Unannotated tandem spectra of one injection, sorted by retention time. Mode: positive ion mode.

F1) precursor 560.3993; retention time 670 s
strong (>30%): 277.2522
medium (5-30%): 95.0484 113.0588 173.0110 181.0515 183.0315 187.0262 189.0217 197.0470 199.0426 201.0415 209.0824 278.2563 295.2629 309.1707 399.2027 411.2040
weak (<5%): 167.0358 169.0162 175.0060 185.0294 195.0667 211.0686 296.2659 367.1962 381.1947 385.2030 413.2007

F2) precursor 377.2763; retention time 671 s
strong (>30%): 113.0583 295.2626
medium (5-30%): 95.0480 98.9737 109.1030 114.0639 116.9819 125.0183 296.2658 317.2442 351.2237 352.2273
weak (<5%): 93.0621 96.0499 119.0866 129.0685 134.9965 137.0937 159.1136 161.1325 177.0081 267.1266 277.2483 281.1376 295.2216 355.2084 369.2231 370.2366

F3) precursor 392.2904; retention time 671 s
strong (>30%): 136.0383
medium (5-30%): 108.0428 110.0592 137.0420 154.0489 374.2696
weak (<5%): 95.0843 109.1009 138.0546 164.0348 206.0815 220.0961 234.1095 239.2352 348.2866 375.2721

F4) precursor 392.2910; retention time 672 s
strong (>30%): 136.0383
medium (5-30%): 108.0434 110.0589 137.0415 154.0491 374.2686
weak (<5%): 95.0835 109.0998 138.0530 164.0330 206.0801 220.0977 234.1128 239.2363 348.2898 375.2694

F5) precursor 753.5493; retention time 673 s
strong (>30%): 377.2657 399.2510
medium (5-30%): 378.2696 400.2551
weak (<5%): 125.0204 379.2732 401.2559 403.2821

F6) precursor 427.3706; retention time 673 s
strong (>30%): 119.0842 133.1010 145.1009 147.1156 159.1177 161.1327 163.1471 175.1479 177.1635 187.1481 189.1635 201.1630 203.1796 215.1792 409.3478
medium (5-30%): 95.0848 109.0995 121.0992 131.0848 135.1147 149.1328 173.1316 190.1693 193.1569 199.1469 229.1933 241.1968 269.2236

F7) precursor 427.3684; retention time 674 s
strong (>30%): 133.0996 147.1170 159.1170 161.1319 175.1464 177.1625 187.1475 189.1626 201.1627 203.1794 215.1781 409.3476
medium (5-30%): 95.0844 107.0835 109.0995 119.0841 121.0989 131.0838 135.1155 145.1008 163.1465 173.1328 193.1571 199.1483 207.1726 216.1820 229.1957 410.3539

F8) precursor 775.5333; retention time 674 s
strong (>30%): 399.2499
medium (5-30%): 395.2769 400.2552 403.2816
weak (<5%): 392.2816 396.2812 401.2579

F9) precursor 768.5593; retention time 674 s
strong (>30%): 392.2791
medium (5-30%): 136.0375 393.2828 395.2767 399.2496
weak (<5%): 154.0484 374.2671 377.2623 378.2670 391.2706 394.2857 396.2810 400.2499

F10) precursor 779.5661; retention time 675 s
strong (>30%): 399.2491 403.2802
medium (5-30%): 392.2779 400.2527 404.2834 405.2913
weak (<5%): 395.2737 401.2610

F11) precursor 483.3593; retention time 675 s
strong (>30%): 465.3311 466.3439 481.3645
medium (5-30%): 123.0840 150.1030 171.1254 202.9687 215.1800 228.2350 231.1792 335.2546 337.2356 349.2068 467.3628

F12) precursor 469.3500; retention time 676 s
strong (>30%): 188.0704 213.0873
medium (5-30%): 109.0928 146.0602 149.1275 159.0915 159.1144 175.1456 177.1633 189.0732 189.1602 191.1738 201.1615 202.1696 203.1767 205.0884 214.1000 231.0952 409.3455 410.3467

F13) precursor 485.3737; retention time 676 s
strong (>30%): 465.3348 466.3366 483.3431
medium (5-30%): 93.0709 95.0841 135.1143 147.1245 165.0901 167.0065 168.9944 174.9835 181.0556 199.1494 201.1068 201.1634 215.1796 218.0794 243.0900 284.2816 317.2532 336.2486 469.3519

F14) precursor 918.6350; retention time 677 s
strong (>30%): 490.2957 491.2980
medium (5-30%): 236.0905 319.2443 337.2526 338.2596 357.2782 492.3029 508.3025 526.3168 864.5731
weak (<5%): 192.0656 209.1349 227.1454 339.2619 509.3086 846.5672 847.5634 865.5947 882.5880 883.5884 900.5994

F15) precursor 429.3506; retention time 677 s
strong (>30%): 165.0900 191.1069
medium (5-30%): 109.0986 133.1012 135.1165 137.0940 147.1158 149.0960 151.0740 159.1172 161.1302 163.0779 163.1125 163.1492 166.0932 173.0975 173.1304 175.1494 177.0917 187.1484 189.0939 189.1628 192.1122 201.1630 203.1071 205.1206 206.1246 215.1807

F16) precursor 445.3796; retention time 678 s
strong (>30%): 149.0953 165.0907 205.1220
medium (5-30%): 137.0952 151.0766 163.1111 166.0906 175.1131 177.0893 187.1087 189.0918 189.1255 191.1069 203.1052 203.1428 216.1147 219.1380 231.1386 427.3579
weak (<5%): 121.0999 135.0824 150.0992 176.0851 177.1260 201.1240 202.1002 217.1240 289.2184

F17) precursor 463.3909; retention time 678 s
strong (>30%): 165.0903
medium (5-30%): 149.0952 163.1113 166.0942 175.1111 177.0907 189.0893 189.1273 191.1064 203.1066 203.1432 205.1226 219.1372 231.1383 427.3570
weak (<5%): 137.0961 177.1268 179.1053 201.1268 204.1118 206.1260 217.1200 232.1429 233.1521 245.1530 247.1703 345.2789 428.3600

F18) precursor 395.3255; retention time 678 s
strong (>30%): 136.0374 325.2097
medium (5-30%): 108.0437 259.1327 307.1910 343.1960 393.2788

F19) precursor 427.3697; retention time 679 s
strong (>30%): 165.0905
medium (5-30%): 137.0957 149.0948 163.1121 166.0944 175.1107 177.0912 189.0898 191.1070 203.1065 205.1222 219.1377
weak (<5%): 135.0805 173.0953 173.1316 176.0825 177.1261 178.0939 179.1083 187.1114 189.1264 192.1103 199.1111 201.1270 203.1433 204.1096 217.1218 231.1381

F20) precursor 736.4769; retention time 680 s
strong (>30%): 165.0910 179.0482 308.0908
medium (5-30%): 162.0207 233.0609 245.0574 309.0931
weak (<5%): 130.0495 137.0919 166.0931 180.0474 181.0422 189.0339 205.1221 215.0469 234.0606 291.0659 310.0887 428.3575 429.3670 485.3655 605.3979

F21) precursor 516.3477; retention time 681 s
strong (>30%): 160.0390 178.0488 238.0727
medium (5-30%): 132.0429 134.0590 161.0428 179.0536 196.0603
weak (<5%): 104.0498 106.0649 135.0592 144.0549 239.0715

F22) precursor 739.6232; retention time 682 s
strong (>30%): 381.2971
medium (5-30%): 165.0905 179.0481 308.0900 382.3010
weak (<5%): 162.0220 233.0585 309.0931 383.3015

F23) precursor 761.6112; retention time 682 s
strong (>30%): 381.2971 403.2817
medium (5-30%): 382.3007 404.2856 405.2879
weak (<5%): 184.0728 301.2115

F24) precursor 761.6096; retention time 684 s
strong (>30%): 381.2974 403.2822
medium (5-30%): 382.3026 404.2845
weak (<5%): 184.0732 405.2875

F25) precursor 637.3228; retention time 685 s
strong (>30%): 337.0224 393.0869 525.1794 581.2421 582.2471
medium (5-30%): 147.1163 239.0484 394.0877 469.1204 526.1830 583.2454
weak (<5%): 148.1192 189.1655 227.0493 295.1088 338.0271 470.1194 527.1854

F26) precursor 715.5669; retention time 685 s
strong (>30%): 335.2554
medium (5-30%): 177.0527 336.2585 403.2814 404.2846
weak (<5%): 337.2591 339.2848

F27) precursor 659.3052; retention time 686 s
strong (>30%): 337.2722 339.2876
medium (5-30%): 98.9841 162.9058 187.9657 195.0471 203.1164 217.0383 249.1651 279.1122 279.2242 335.2545 336.2610 341.2910 395.2620 415.1775 460.1244 622.0162

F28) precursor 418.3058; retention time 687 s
strong (>30%): 136.0383 152.0336
medium (5-30%): 97.0991 108.0440 109.1019 121.0991 135.1169 137.0405 154.0488 164.0326 180.0299 204.0642 218.0854 219.0827 220.0969 222.0772 232.0961 236.0957 246.1123 278.1402 288.1611 292.1563 316.1887 400.2827 401.2907
weak (<5%): 95.0850 134.0247 330.2072

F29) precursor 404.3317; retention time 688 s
strong (>30%): 120.0796
medium (5-30%): 113.0570 166.0858
weak (<5%): 103.0531 109.0985 119.9609 121.0666 125.0172 131.0475 131.0903 133.1036 149.0598 177.1179

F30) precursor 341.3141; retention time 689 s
strong (>30%): 95.0842 109.1003 123.1153
medium (5-30%): 81.0551 81.0719 82.0749 83.0812 91.0544 93.0642 97.0972 105.0327 110.1033 111.1157 137.1331 281.2780
weak (<5%): 221.2235

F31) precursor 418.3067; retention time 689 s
strong (>30%): 136.0384 152.0339
medium (5-30%): 95.0850 108.0437 109.1006 110.0586 121.1009 134.0238 137.0415 154.0497 180.0282 204.0657 218.0823 222.0755 232.0967 236.0912 246.1117 250.1086 260.1268 264.1237 274.1427 278.1398 292.1562 400.2844
weak (<5%): 247.2432 288.1587 306.1681 334.2013

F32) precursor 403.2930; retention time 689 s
strong (>30%): 113.0595 120.0785 125.0198
medium (5-30%): 81.0696 96.0492 117.9482 148.9606 166.0840 247.9296 321.2728 322.2800 395.9750

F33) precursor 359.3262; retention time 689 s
strong (>30%): 95.0848 109.0996
medium (5-30%): 81.0681 97.0993 111.1162 123.1152 137.1306 281.2846
weak (<5%): 79.0524 83.0863 93.0686 96.0876 110.1047 124.1203 151.1458 263.2714 282.2892

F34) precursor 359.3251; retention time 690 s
strong (>30%): 95.0845 109.1000
medium (5-30%): 79.0535 81.0674 93.0692 96.0881 97.0999 110.1036 123.1154 137.1306 281.2824
weak (<5%): 77.0381 83.0849 107.0845 111.1139 124.1206 138.1349 151.1487

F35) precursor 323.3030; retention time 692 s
strong (>30%): 95.0474 113.0588
medium (5-30%): 93.0693 95.0842 105.0682 107.0856 109.1008 114.0626 119.0816 145.1008 239.2047
weak (<5%): 91.0550 106.0787 110.0991 117.0639 123.1147 133.0979 135.1199 149.0973 157.0878 181.1256 187.1408

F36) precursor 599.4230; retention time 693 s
strong (>30%): 187.0250 303.2690 335.1879
medium (5-30%): 95.0485 113.0590 131.0820 169.0149 171.0118 173.0108 183.0356 193.0520 195.0384 197.0471 201.0606 209.0852 213.0459 221.1888 223.0566 227.0604 229.0387 237.0779 239.1922 251.0979 304.2742 321.2801 333.1730 336.1949 337.1834

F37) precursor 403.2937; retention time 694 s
strong (>30%): 137.0588 177.0904
medium (5-30%): 138.0620 163.0743 178.0940 191.1056
weak (<5%): 109.0633 113.0583 121.0630 149.0951 151.0745 192.1087

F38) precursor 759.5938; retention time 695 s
strong (>30%): 403.2816
medium (5-30%): 184.0723 379.2820 380.2852 381.2961 404.2859
weak (<5%): 125.0192

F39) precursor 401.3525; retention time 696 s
strong (>30%): 137.0588 177.0905
medium (5-30%): 138.0626 163.0748 191.1066
weak (<5%): 109.0633 121.0644 149.0953 151.0753 178.0939

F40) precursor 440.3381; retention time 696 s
strong (>30%): 158.0334 305.2809
medium (5-30%): 159.0372 160.0493 176.0426 199.0714 306.2843
weak (<5%): 137.0592 165.0890 175.0100 177.0487 177.0876 179.0002 190.9999 191.1048 200.0776 202.0232 228.1154 232.0587 307.2921 422.3071

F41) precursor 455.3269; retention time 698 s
strong (>30%): 173.0205
medium (5-30%): 85.0267 165.0901
weak (<5%): 121.0654 137.0965 144.0968 157.1057 159.1113 172.9868 174.0200 174.0622 175.0271 178.0953 189.0061 196.0699 202.1240 205.1254 220.0553 258.9207 306.9614 396.3067 397.3355 436.2868 437.3020

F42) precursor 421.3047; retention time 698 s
strong (>30%): 136.0384 137.0591 138.0627 177.0919 313.2007 331.2174
medium (5-30%): 95.0823 108.0421 109.1003 121.0991 135.1172 152.0264 154.0487 178.0986 180.0288 192.1088 208.0612 235.1141 251.1083 264.1243 320.1870 361.2737 375.1828 383.2738 400.3294 401.2856 401.3464 419.2905

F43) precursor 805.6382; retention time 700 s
strong (>30%): 407.3124 421.2929 422.2978
medium (5-30%): 379.2899 408.3137 418.2953 419.2897 462.2584
weak (<5%): 109.0887 131.0921 184.0747 195.0664 230.1075 317.1213 320.1867 321.1798 347.1845 353.2359 361.2755 400.2716 403.2902 404.2800 409.2542 420.3204 449.3078 451.3124 463.2557 803.5284

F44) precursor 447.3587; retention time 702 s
strong (>30%): 151.0752 191.1074
medium (5-30%): 150.0648 152.0804 165.0911 175.1122 177.0916 189.0910 190.0973 205.1235 400.3380
weak (<5%): 95.0851 122.0695 123.0817 135.0795 145.1028 149.0957 163.1131 166.0902 187.1083 192.1088 203.1081 203.1426 206.1247 219.1415 401.3400 428.3259 429.3371

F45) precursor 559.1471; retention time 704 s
strong (>30%): 169.0511 223.0629 224.0608 225.0398 226.0524 227.0417 243.0859 280.9590 285.0138 286.0092 292.0206 299.0568 300.0634 301.0630 306.0300 326.0492 357.0727 359.0699 405.1461 427.1169 475.6588 557.3721

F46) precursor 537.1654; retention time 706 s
strong (>30%): 223.0643 225.0418 285.0103 286.0099 299.0618 300.0633 355.0700 356.0710
medium (5-30%): 95.0846 167.0530 207.0316 226.0436 227.0314 256.2615 267.0023 268.9902 281.0542 283.0304 287.0056 301.0636 303.0211 304.0244 357.0652 359.0302 371.0929 373.0772 535.2698 535.3923

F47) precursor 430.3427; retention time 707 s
strong (>30%): 120.0798 166.0856
medium (5-30%): 121.0827 149.0593
weak (<5%): 103.0535 107.0502 107.0830 109.0999 131.0507 135.1146 151.0705 165.0925 167.0904 353.2343

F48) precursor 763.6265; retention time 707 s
strong (>30%): 379.2817 407.3123
medium (5-30%): 380.2841 408.3175
weak (<5%): 381.2866

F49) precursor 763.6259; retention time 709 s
strong (>30%): 379.2813 407.3136
medium (5-30%): 380.2855 408.3170
weak (<5%): 381.2893

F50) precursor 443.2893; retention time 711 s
strong (>30%): 95.0487 105.0669 133.0979 136.0403 152.0347 165.0915 232.1008 383.2555 384.2526
medium (5-30%): 79.0538 107.0503 109.0981 121.1028 149.1302 154.0464 161.1302 165.0581 177.1603 191.1383 201.1627 204.0577 205.1296 205.1639 220.0910 246.1127 278.1353 301.2520 387.2800

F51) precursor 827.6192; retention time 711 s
strong (>30%): 443.2773 447.3075
medium (5-30%): 383.2533 403.2792 407.3129 444.2807 445.2874
weak (<5%): 301.2482 395.2875 396.2972 404.2826 440.3239 448.3099

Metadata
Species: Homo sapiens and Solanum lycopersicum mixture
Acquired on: maXis
Study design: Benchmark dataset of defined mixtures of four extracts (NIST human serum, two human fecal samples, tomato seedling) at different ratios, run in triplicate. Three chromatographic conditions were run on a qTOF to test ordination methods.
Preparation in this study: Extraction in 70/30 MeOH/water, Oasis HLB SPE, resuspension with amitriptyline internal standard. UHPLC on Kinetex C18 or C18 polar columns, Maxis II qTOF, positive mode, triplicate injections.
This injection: extract: 70/30 methanol/water, SPE Oasis HLB; material: mixture of human serum (NIST SRM 1950), human fecal extracts and tomato seedling extract; serum percent: 0
Title: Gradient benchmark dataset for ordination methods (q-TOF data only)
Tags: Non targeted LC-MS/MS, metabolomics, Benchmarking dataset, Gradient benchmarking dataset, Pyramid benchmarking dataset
